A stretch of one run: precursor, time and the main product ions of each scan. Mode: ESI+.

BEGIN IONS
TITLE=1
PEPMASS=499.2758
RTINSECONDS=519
96.0182 5
123.0371 5
181.0616 4
207.1706 4
215.1336 6
225.1189 4
233.1828 5
269.0909 6
283.1195 4
353.1853 6
368.2091 4
389.1495 4
456.3162 4
475.4027 7
497.0713 5
497.3283 4
497.3826 11
499.2726 100
END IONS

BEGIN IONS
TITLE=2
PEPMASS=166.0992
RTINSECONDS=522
83.0596 3
107.9639 1
124.0873 22
125.0818 2
126.0842 3
133.9764 3
148.0755 3
166.0980 100
END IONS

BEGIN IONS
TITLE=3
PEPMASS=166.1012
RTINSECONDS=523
107.0483 1
108.0799 3
120.0807 4
124.0871 25
125.0734 4
125.9875 3
149.0705 5
166.0974 100
END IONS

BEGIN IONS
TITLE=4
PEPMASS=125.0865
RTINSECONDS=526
124.0335 1
124.0873 100
125.0386 4
125.0862 32
END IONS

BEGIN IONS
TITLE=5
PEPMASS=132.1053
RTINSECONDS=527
86.0955 28
114.0576 11
132.1019 100
END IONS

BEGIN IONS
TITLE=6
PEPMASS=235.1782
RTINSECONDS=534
86.0979 100
135.0511 24
177.0583 29
188.1414 23
218.0956 29
END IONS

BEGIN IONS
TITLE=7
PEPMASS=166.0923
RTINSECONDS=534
124.0886 100
125.0928 26
END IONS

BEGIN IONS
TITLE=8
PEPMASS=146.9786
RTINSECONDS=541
103.0510 39
104.0430 45
105.9546 15
123.9650 100
130.0248 32
146.9818 89
END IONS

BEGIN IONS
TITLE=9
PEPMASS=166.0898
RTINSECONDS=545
84.0418 10
124.0858 100
125.0802 19
126.0111 3
126.0680 10
148.0856 19
END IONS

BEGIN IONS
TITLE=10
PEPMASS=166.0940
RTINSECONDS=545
123.0938 22
124.0875 100
125.0698 65
126.0904 17
148.0918 45
149.0772 25
151.0156 22
155.1107 29
END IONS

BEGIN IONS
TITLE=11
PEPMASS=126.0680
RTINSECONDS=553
124.9321 6
125.0842 64
126.0278 4
126.0662 100
END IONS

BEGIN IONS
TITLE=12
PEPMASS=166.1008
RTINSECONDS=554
106.0420 2
109.0390 2
124.0863 12
125.0862 4
126.0746 2
150.0709 3
164.1145 3
166.0982 100
END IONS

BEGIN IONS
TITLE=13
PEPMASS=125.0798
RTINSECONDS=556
81.0739 100
END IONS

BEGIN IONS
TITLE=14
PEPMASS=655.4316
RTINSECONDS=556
101.0688 4
132.0986 3
182.1296 4
190.0182 3
190.9005 5
211.0417 3
216.1713 3
231.1578 3
280.1988 3
323.2411 3
417.2483 5
445.2722 27
446.2643 8
460.2939 31
461.2977 10
462.3015 5
486.2943 3
655.4319 100
END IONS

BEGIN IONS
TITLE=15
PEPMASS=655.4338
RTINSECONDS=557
100.1156 2
140.1188 2
197.0817 2
255.1355 4
256.1355 2
389.2091 3
404.2302 3
417.2435 12
418.2412 3
443.2802 6
445.2720 50
446.2738 18
447.2745 4
460.2937 55
461.2945 12
462.3193 3
585.5039 3
655.4316 100
END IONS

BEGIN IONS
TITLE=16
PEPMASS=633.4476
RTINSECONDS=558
84.0796 4
109.0989 11
139.0744 6
149.1424 5
151.1520 6
153.0919 6
164.1055 6
167.1414 8
195.1371 100
196.1436 12
197.1496 7
283.1108 5
309.1302 4
326.9808 4
365.2405 3
585.5345 8
597.3654 4
631.5279 10
END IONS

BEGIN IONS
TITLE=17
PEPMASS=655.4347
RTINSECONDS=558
117.0887 2
154.0867 2
207.1206 2
228.1568 2
264.1768 2
417.2383 6
418.2479 3
419.2475 2
441.3388 2
443.2920 5
445.2709 37
446.2711 15
460.2948 17
461.2979 11
462.2990 2
475.0996 2
653.3257 2
655.4330 100
END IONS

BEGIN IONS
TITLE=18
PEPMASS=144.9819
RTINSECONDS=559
101.0710 9
103.0517 12
104.0464 13
104.9601 6
121.9680 100
144.9838 86
END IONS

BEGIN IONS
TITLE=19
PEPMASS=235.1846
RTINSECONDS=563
86.0989 100
105.0002 43
176.0813 30
222.0801 50
END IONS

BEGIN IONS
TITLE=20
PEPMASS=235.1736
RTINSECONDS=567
86.0972 100
175.1044 16
190.0223 14
191.0181 20
194.0885 14
217.1756 14
END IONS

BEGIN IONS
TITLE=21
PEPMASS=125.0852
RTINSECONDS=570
124.0877 100
125.0846 16
END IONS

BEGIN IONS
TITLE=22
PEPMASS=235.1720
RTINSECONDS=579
86.0973 100
190.0248 17
END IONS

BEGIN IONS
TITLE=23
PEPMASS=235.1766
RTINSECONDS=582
86.0957 17
87.0980 5
107.9683 7
148.0104 5
149.0691 3
175.0270 6
190.0190 8
190.1201 6
191.0184 4
207.1861 5
235.1803 100
END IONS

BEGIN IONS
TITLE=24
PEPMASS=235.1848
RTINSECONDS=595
86.0986 100
87.1055 22
105.0009 34
147.0091 20
169.0330 23
END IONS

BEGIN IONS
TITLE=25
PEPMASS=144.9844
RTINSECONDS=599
101.0690 10
103.9536 15
104.0425 9
117.9826 6
121.9666 79
122.9668 6
123.1560 2
131.9653 11
144.9828 100
END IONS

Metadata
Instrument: maXis
Run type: blank
Dataset: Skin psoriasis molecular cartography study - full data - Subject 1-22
